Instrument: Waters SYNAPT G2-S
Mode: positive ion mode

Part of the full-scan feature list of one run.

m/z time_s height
549.1808 404 8.1e3
307.2409 404 5.5e3
235.1477 404 5.5e3
425.2111 404 3.2e3
291.2090 404 3.1e3
532.7360 404 2.8e3
561.2162 404 2.8e3
430.2932 408 6.2e4
552.2284 408 5.3e4
558.2440 408 4.7e4
518.2518 413 8.0e4
341.2460 413 1.7e4
567.1920 413 1.7e4
568.1975 413 1.1e4
503.2963 413 5.3e3
485.2863 413 3.9e3
323.2352 413 3.4e3
537.2985 413 2.8e3
538.2472 416 6.5e3
534.2165 416 5.2e3
407.2020 416 4.8e3
276.5986 416 3.8e3
522.2814 421 1.9e4
544.2649 421 7.4e3
339.2665 421 3.7e3
467.3122 425 1.3e4
461.2874 425 1.2e4
462.2975 425 6.4e3
417.2799 425 6.1e3
486.2605 425 4.8e3
461.3066 425 4.7e3
554.2448 430 5.5e4
560.2595 430 4.4e4
430.2934 430 3.9e4
572.2153 430 1.6e4
250.6097 430 1.5e4
551.1970 430 1.4e4
570.2129 430 9.7e3
552.2017 430 8.1e3
471.3075 430 7.2e3
259.5963 430 6.6e3
387.2510 430 6.0e3
279.1090 430 5.4e3
533.1864 430 5.1e3
536.2337 430 4.3e3
807.4136 430 3.9e3
518.2227 430 3.5e3
534.1915 430 3.4e3
453.2966 430 3.2e3
812.3880 430 2.9e3
465.2822 434 4.6e4
671.3358 434 1.9e4
489.3179 434 1.8e4
261.1086 434 1.1e4
391.2075 434 6.8e3
512.3045 434 3.8e3
258.5950 434 2.8e3
355.2615 437 8.5e5
373.2717 437 5.6e5
391.2821 437 2.8e5
337.2514 437 2.6e5
431.2742 437 2.5e5
353.2459 437 2.3e5
371.2563 437 8.0e4
319.2410 437 7.2e4
429.2587 437 6.8e4
516.2959 437 6.7e4
389.2667 437 6.6e4
335.2357 437 6.4e4
159.1164 437 3.2e4
128.0618 437 2.4e4
165.0696 437 2.0e4
199.1476 437 1.9e4
227.1424 437 1.9e4
141.0696 437 1.8e4
502.2569 437 1.7e4
183.1165 437 1.5e4
343.2616 437 1.4e4
145.1009 437 1.4e4
185.1321 437 1.3e4
155.0853 437 1.3e4
213.1631 437 1.3e4
179.0849 437 1.3e4
152.0618 437 1.3e4
157.1008 437 1.2e4
169.1008 437 1.2e4
173.1322 437 1.1e4
153.0692 437 1.1e4
211.1474 437 1.1e4
142.0768 437 1.1e4
115.0542 437 1.1e4
235.1473 437 1.1e4
223.1475 437 1.0e4
225.1628 437 9.9e3
143.0849 437 9.7e3
178.0773 437 9.3e3
197.1319 437 9.1e3
161.1322 437 9.0e3
171.1164 437 8.7e3
131.0854 437 8.4e3
227.1788 437 8.2e3
129.0689 437 8.2e3
241.1944 437 7.9e3
147.1165 437 7.5e3
255.2096 437 7.4e3
195.1160 437 7.4e3
309.2566 437 7.3e3
181.1008 437 7.3e3
168.0810 437 6.7e3
193.1006 437 6.5e3
167.0852 437 6.5e3
133.1010 437 6.3e3
241.1581 437 6.2e3
237.1630 437 6.1e3
295.2406 437 6.0e3
229.1582 437 5.9e3
295.2044 437 5.8e3
156.0922 437 5.7e3
175.1478 437 5.6e3
194.1081 437 5.6e3
187.1479 437 5.2e3
119.0857 437 5.1e3
166.0757 437 5.1e3
249.1633 437 4.7e3
253.1942 437 4.6e3
201.1634 437 4.4e3
117.0696 437 4.3e3
154.0767 437 4.1e3
263.1788 437 4.1e3
118.0649 437 3.8e3
207.1374 437 3.8e3
170.1078 437 3.7e3
462.2331 437 3.7e3
181.1220 437 3.7e3
207.1161 437 3.6e3
135.1166 437 3.5e3
203.1421 437 3.5e3
215.1790 437 3.4e3
182.1073 437 3.2e3
243.1739 437 3.2e3
251.1789 437 3.1e3
192.0807 437 3.1e3
121.1012 437 3.0e3
189.0695 437 3.0e3
127.0541 437 2.9e3
265.1934 437 2.9e3
217.1579 437 2.8e3
462.2652 442 1.9e6
480.2754 442 6.4e5
538.2776 442 2.2e5
498.2856 442 2.0e5
520.2672 442 4.0e4
209.1320 442 3.8e4
465.2651 442 2.0e4
413.2641 442 1.8e4
484.2464 442 1.7e4
795.9206 442 9.6e3
395.2532 442 8.5e3
293.2252 442 5.7e3
354.1718 442 5.3e3
561.3532 442 5.1e3
806.9102 442 5.1e3
208.0634 442 4.9e3
352.1561 442 4.6e3
800.8971 442 4.5e3
420.2180 442 4.4e3
501.2852 442 4.2e3
368.1875 442 3.9e3
793.4126 442 3.7e3
500.2114 442 3.7e3
180.0903 442 3.7e3
463.3014 442 3.6e3
536.1950 442 3.6e3
481.7397 442 3.5e3
277.1939 442 3.3e3
366.1718 442 3.2e3
463.2348 442 3.2e3
797.4250 442 3.2e3
280.1091 446 9.8e3
457.3290 446 9.3e3
450.2650 446 8.5e3
413.3390 446 7.9e3
574.2117 446 7.7e3
554.2045 446 5.5e3
395.3285 446 5.3e3
431.3508 446 5.2e3
281.1077 446 4.9e3
493.2948 446 4.8e3
453.3327 446 3.0e3
473.3230 451 1.8e4
455.3126 451 1.6e4
511.3025 451 1.1e4
439.3185 451 7.8e3
353.2277 451 6.8e3
576.2325 451 4.0e3
471.3412 451 3.9e3
393.3139 451 3.7e3
377.2281 451 2.8e3
355.2618 455 1.4e6
431.2748 455 4.6e5
373.2722 455 3.2e5
834.6019 455 3.5e4
245.1527 455 1.3e4
239.1790 455 1.2e4
247.1685 455 7.0e3
259.1683 455 6.3e3
273.1837 455 6.2e3
254.2006 455 5.5e3
427.3188 455 4.4e3
495.3040 460 1.1e4
233.1529 460 8.1e3
466.2954 460 6.0e3
542.2494 460 4.9e3
279.1566 460 3.4e3
475.3368 460 3.3e3
221.1525 460 3.2e3
469.2900 460 2.7e3
105.0698 464 7.2e3
494.2545 464 4.3e3
504.3113 464 4.3e3
303.1562 464 4.0e3
534.2466 464 3.0e3
512.2656 464 2.9e3
489.3158 467 7.7e3
263.1621 467 7.1e3
139.9879 467 6.2e3
669.3201 467 5.9e3
504.2722 467 5.8e3
501.3171 467 4.5e3
457.2913 467 3.4e3
413.3027 472 1.7e4
655.3415 472 1.5e4
453.1864 472 1.5e4
389.1918 472 9.3e3
431.3130 472 9.0e3
447.3054 472 5.2e3
457.3271 472 5.0e3
133.0640 472 4.5e3
534.3165 472 3.3e3
115.9640 472 3.1e3
425.3021 472 2.9e3
395.2916 472 2.8e3
445.2927 476 3.5e4
411.2870 476 1.5e4
487.3003 476 1.1e4
429.2978 476 1.0e4
359.2176 476 5.4e3
335.2182 476 4.0e3
443.3122 476 2.9e3
279.1230 481 9.3e3
437.1917 484 3.7e5
415.2098 484 5.2e4
119.0855 484 2.5e4
544.2644 484 7.8e3
337.2341 484 6.3e3
399.3259 484 4.7e3
351.2150 484 4.6e3
523.2862 484 4.5e3
333.2041 484 3.1e3
441.3323 484 3.1e3
447.3445 484 2.8e3
483.2996 484 2.8e3
570.2794 489 7.9e3
644.2847 489 6.8e3
165.0480 489 3.8e3
500.2746 493 1.7e5
359.2570 493 1.2e5
345.1660 493 3.6e4
565.3079 493 3.3e4
526.3116 493 2.7e3
518.3212 497 2.1e5
540.3031 497 3.9e4
481.2296 497 5.1e3
546.2787 497 3.7e3
321.2408 497 2.9e3
506.3222 497 2.9e3
643.2819 502 1.8e4
623.3132 502 1.5e4
583.3208 502 1.3e4
522.2830 502 1.3e4
341.3038 502 9.1e3
463.3021 502 7.2e3
482.2910 502 5.5e3
455.3124 502 5.4e3
621.2996 502 4.1e3
603.2893 502 4.0e3
571.2829 502 3.7e3
363.2871 502 3.0e3
359.2388 505 4.2e4
415.3182 505 7.6e3
383.2924 505 6.0e3
385.2723 510 5.4e5
184.0732 510 3.3e5
502.2902 510 1.3e5
361.2724 510 1.2e5
337.2724 510 4.6e4
524.2723 510 1.7e4
124.9997 510 1.1e4
269.2254 510 3.8e3
544.3365 514 7.5e5
542.3190 514 4.0e5
566.3186 514 1.2e5
240.0988 514 7.6e3
547.3488 514 5.6e3
520.3373 519 2.7e6
502.3263 519 5.0e4
410.2544 519 1.5e4
798.5284 519 9.4e3
548.2954 519 7.8e3
533.3631 523 1.4e5
665.4411 523 7.9e4
709.4670 523 4.1e4
269.2081 523 2.1e4
279.2310 523 1.6e4
319.2236 523 7.4e3
466.2828 523 5.8e3
401.2858 526 1.9e5
445.3115 526 1.6e5
357.2599 526 1.5e5
489.3373 526 9.8e4
313.2338 526 7.5e4
464.2806 526 6.7e4
505.3102 526 1.6e4
461.2841 526 1.3e4
335.2779 526 1.2e4
504.3060 526 1.0e4
417.2594 526 7.3e3
544.2648 526 6.7e3
708.4037 526 5.0e3
100.9568 526 3.8e3
645.3287 526 3.4e3
327.2305 526 3.4e3
556.2215 526 3.2e3
133.0858 526 3.0e3
417.3346 526 2.9e3
303.2307 532 1.4e4
690.3920 532 7.3e3
780.4252 532 5.0e3
496.3384 535 7.8e6
518.3188 535 9.5e5
454.2906 535 4.1e5
478.3268 535 3.6e5
184.0731 535 1.6e5
313.2727 535 1.3e5
104.1069 535 1.3e5
459.2460 535 9.3e4
534.2926 535 7.8e4
476.2726 535 3.3e4
652.3789 540 9.4e3
573.3715 540 5.2e3
475.3375 540 3.0e3
522.3530 544 3.9e6
480.3061 544 4.9e5
544.3345 544 4.3e5
636.3833 544 1.1e5
504.3423 544 8.0e4
339.2882 544 7.1e4
650.3996 544 2.4e4
658.3661 544 1.7e4
486.2642 544 1.1e4
825.5518 549 3.2e4
738.5017 549 1.7e4
782.5224 549 1.2e4
620.3514 549 1.1e4
285.2206 549 5.8e3
676.4148 553 1.6e5
580.3579 553 1.4e5
538.3109 553 6.0e4
594.3733 553 5.5e4
634.3677 553 3.1e4
616.3557 553 2.3e4
397.2934 553 2.2e4
549.3721 553 1.0e4
771.4839 553 1.0e4
704.4105 553 9.8e3
445.2869 553 8.1e3
692.4094 553 4.5e3
510.3529 557 1.4e5
606.3730 557 4.2e4
564.3267 557 2.4e4
532.3341 557 2.0e4
552.3270 557 1.4e4
718.4236 557 7.9e3
648.3838 557 5.2e3
750.5355 557 5.1e3
762.4491 557 2.9e3
622.3687 562 1.9e4
464.3043 562 1.8e4
632.3881 562 9.1e3
621.3927 562 8.5e3
282.2785 562 7.4e3
813.6805 562 7.4e3
624.3828 562 6.8e3
688.4151 562 4.8e3
660.3805 562 4.2e3
574.3804 562 3.4e3
744.4404 562 3.0e3
782.5657 565 1.0e6
808.5801 565 2.5e5
786.5968 565 2.0e5
